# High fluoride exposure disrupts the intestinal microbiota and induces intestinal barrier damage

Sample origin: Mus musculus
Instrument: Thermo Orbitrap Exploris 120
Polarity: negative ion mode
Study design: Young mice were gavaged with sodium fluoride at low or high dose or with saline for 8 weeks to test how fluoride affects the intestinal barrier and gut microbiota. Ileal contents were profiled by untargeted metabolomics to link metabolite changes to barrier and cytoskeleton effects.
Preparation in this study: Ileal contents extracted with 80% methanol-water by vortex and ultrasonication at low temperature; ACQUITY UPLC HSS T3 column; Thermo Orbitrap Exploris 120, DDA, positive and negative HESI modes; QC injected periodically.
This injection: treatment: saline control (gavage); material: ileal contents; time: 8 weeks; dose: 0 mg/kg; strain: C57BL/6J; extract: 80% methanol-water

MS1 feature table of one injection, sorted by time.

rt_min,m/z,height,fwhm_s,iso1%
4.74,277.7696,8.6e5,8,-
4.74,279.7664,7.9e5,9,-
4.74,305.6256,7.7e5,11,-
4.74,294.6008,6.5e5,3,-
4.74,503.3011,5.6e5,3,-
4.74,416.2107,4.4e5,4,-
4.75,410.2358,1.1e6,27,30
4.75,287.6110,6.5e5,11,-
4.75,517.3169,5.5e5,3,-
4.75,485.2903,5.5e5,5,-
4.75,702.8861,5.1e5,1,-
4.75,582.2745,4.0e5,3,-
4.75,703.8930,3.9e5,2,-
4.75,811.5347,3.7e6,2,54
4.75,553.1931,8.4e5,3,36
4.75,505.1893,7.5e5,2,-
4.75,461.2890,7.3e5,3,-
4.75,491.7553,7.2e5,3,-
4.75,317.1334,6.1e5,10,-
4.75,132.8999,4.9e5,9,-
4.75,316.1253,4.1e5,3,-
4.75,387.2396,3.9e5,7,-
4.76,499.7515,3.2e6,3,39
4.76,813.5492,2.0e6,2,-
4.76,313.2377,1.9e6,2,22
4.76,543.2986,1.8e6,3,28
4.76,492.2786,6.8e5,6,-
4.76,745.2521,6.5e5,3,44
4.76,637.3938,5.8e5,3,38
4.76,377.2323,4.9e5,6,-
4.76,236.8167,4.4e5,9,-
4.76,523.2003,1.4e6,3,39
4.76,353.2323,5.3e5,4,-
4.76,629.3667,4.5e5,2,-
4.77,591.3427,3.7e6,3,43
4.77,627.3521,1.2e6,2,50
4.77,567.3171,9.4e5,3,37
4.77,135.8945,8.6e5,13,-
4.77,394.1680,5.6e5,5,-
4.77,321.0064,3.8e5,2,-
4.77,695.2004,7.1e5,2,40
4.77,469.2254,6.8e5,7,35
4.77,214.8588,6.3e5,10,-
4.77,871.2801,5.8e5,4,55
4.78,421.2587,2.3e6,3,24
4.78,520.3634,3.5e6,2,32
4.78,372.1844,1.8e6,7,-
4.78,234.8193,1.1e6,11,-
4.78,869.5762,7.8e5,2,65
4.78,591.2811,5.5e5,3,38
4.78,467.2649,5.3e5,3,-
4.79,563.2303,2.0e6,2,37
4.79,962.6000,1.1e6,3,64
4.79,528.7739,6.9e5,3,36
4.79,620.2865,5.5e5,3,44
4.79,871.5886,4.7e5,3,55
4.79,199.8507,4.0e5,11,-
4.79,129.0555,6.8e5,51,-
4.79,526.3034,3.9e5,4,-
4.80,255.1596,3.6e6,2,13
4.80,305.1240,2.3e6,12,-
4.80,413.2171,1.7e6,2,16
4.80,317.6400,1.2e6,11,-
4.80,675.2079,8.5e5,2,44
4.80,623.3413,7.0e5,5,39
4.80,609.3265,5.6e5,2,-
4.80,351.2168,5.4e5,3,-
4.80,482.2933,4.9e5,5,-
4.80,344.1526,1.9e6,5,20
4.80,654.2730,1.7e6,2,43
4.80,653.3893,9.2e5,7,-
4.80,633.3267,7.4e5,3,-
4.80,621.3263,7.1e5,3,51
4.80,449.2900,5.7e5,3,32
4.80,495.3327,5.5e5,4,-
4.80,574.2948,4.5e5,2,77
4.80,251.0921,4.0e5,2,-
4.80,373.1871,3.9e5,7,-
4.81,345.1909,1.2e6,3,-
4.81,589.3375,5.7e5,3,-
4.81,402.2314,4.8e5,4,-
4.81,289.6166,6.2e5,11,-
4.82,534.2884,7.4e5,7,35
4.82,192.9284,6.0e5,10,-
4.82,311.1679,4.9e5,12,-
4.82,265.1440,3.0e6,2,16
4.82,618.2728,2.6e6,2,41
4.82,243.1596,1.5e6,2,15
4.82,487.3058,1.2e6,3,36
4.82,369.1910,6.1e5,2,-
4.82,545.3131,4.5e5,5,31
4.82,654.3931,4.1e5,7,-
4.82,498.2497,5.2e5,3,-
4.82,116.9308,4.4e5,3,-
4.82,511.2725,3.9e5,12,-
4.82,924.6190,3.8e5,2,-
4.83,221.0852,1.0e6,5,-
4.83,515.3047,1.0e6,5,-
4.83,611.3791,8.8e5,3,36
4.83,370.2052,5.3e5,3,-
4.83,318.1415,4.4e5,11,-
4.83,538.3198,2.1e6,3,29
4.83,655.4041,9.9e5,3,42
4.83,70.1501,7.0e5,1,-
4.83,625.3580,5.5e5,3,33
4.83,526.3224,4.6e5,1,41
4.83,393.2273,4.4e5,3,-
4.84,659.3429,4.2e5,3,57
4.84,731.2726,2.3e6,2,50
4.84,639.4101,1.1e6,4,36
4.84,70.1503,9.7e5,2,-
4.84,193.0866,9.0e5,2,-
4.84,501.3210,7.8e5,3,29
4.84,612.7938,6.1e5,3,73
4.84,617.3315,4.9e5,3,-
4.84,516.3079,4.2e5,5,-
4.84,797.5549,4.0e5,3,-
4.85,588.3088,8.5e5,2,47
4.85,573.2859,7.6e5,3,57
4.85,667.3246,4.8e5,2,42
4.85,652.2571,3.6e6,3,50
4.85,396.1842,7.5e5,7,-
4.85,669.3836,7.3e5,3,34
4.85,316.7784,7.2e5,10,-
4.85,434.2023,6.6e5,2,-
4.85,482.7232,5.1e5,2,59
4.85,635.3427,4.8e5,4,-
4.86,535.2541,3.3e6,3,35
4.86,447.2591,1.7e6,3,22
4.86,607.3476,1.6e6,3,38
4.86,607.4193,6.8e5,10,41
4.86,567.3176,5.8e5,3,-
4.86,407.1838,5.4e5,2,-
4.86,651.3732,5.1e5,10,38
4.86,391.2842,4.7e5,2,-
4.86,346.2049,4.1e5,3,-
4.86,593.3687,7.8e5,3,44
4.86,568.3024,3.8e5,2,-
4.87,506.3477,1.1e6,2,32
4.87,958.6037,7.0e5,3,62
4.87,237.1125,6.9e5,4,-
4.87,777.4777,6.2e5,3,56
4.87,621.2915,3.9e5,2,-
4.87,747.5643,4.7e5,8,44
4.87,595.3833,4.3e5,6,54
4.87,279.6137,4.3e5,5,-
4.87,218.8520,3.9e5,10,-
4.88,441.2406,3.4e6,2,25
4.88,811.5348,2.6e6,2,61
4.88,468.2596,1.6e6,2,29
4.88,357.1910,1.3e6,2,24
4.88,473.2521,9.5e5,2,-
4.88,500.2535,7.8e5,2,-
4.88,494.2945,7.7e5,4,-
4.88,553.1941,7.0e5,2,-
4.88,471.2595,6.9e5,3,-
4.88,528.2709,6.2e5,3,-
4.88,521.2054,4.5e5,2,-
4.88,385.3061,1.6e6,1,24
4.88,505.1890,1.5e6,2,-
4.88,471.3101,7.8e5,1,39
4.88,393.1914,6.5e5,1,-
4.88,478.3379,6.3e5,1,-
4.88,547.2542,4.5e5,3,-
4.88,605.1139,4.1e5,1,-
4.89,759.2868,1.7e6,2,46
4.89,536.3020,8.2e5,8,33
4.89,960.6190,7.8e5,1,84
4.89,311.1856,7.5e5,1,-
4.89,849.5245,6.4e5,1,-
4.89,476.2702,4.9e5,1,-
4.89,557.2069,4.1e5,1,-
4.89,459.2583,3.9e5,2,-
4.89,519.2594,1.4e6,3,24
4.89,461.2893,1.2e6,3,-
4.89,779.4910,1.0e6,2,-
4.89,793.5945,7.7e5,1,-
4.89,703.8935,6.8e5,1,77
4.89,200.8584,5.6e5,7,-
4.89,90.3953,4.9e5,1,-
4.90,906.5745,3.1e6,3,56
4.90,527.2197,2.6e6,4,-
4.90,964.6163,8.2e5,2,-
4.90,617.2629,5.4e5,7,-
4.90,872.5956,5.0e5,2,-
4.90,353.2319,4.7e5,4,-
4.90,101.8205,4.0e5,1,-
4.90,239.0593,1.7e6,3,-
4.90,886.5494,1.5e6,4,-
4.90,113.3222,9.9e5,3,-
4.90,391.1783,7.8e5,2,-
4.90,910.5474,6.5e5,3,-
4.90,498.3132,5.2e5,3,-
4.90,457.2956,5.1e5,3,-
4.90,132.8676,4.9e5,4,-
4.90,869.5755,1.9e6,3,67
4.90,203.8943,1.3e6,2,-
4.90,505.2102,1.3e6,3,-
4.90,90.9537,9.4e5,2,-
4.90,923.5782,7.6e5,4,-
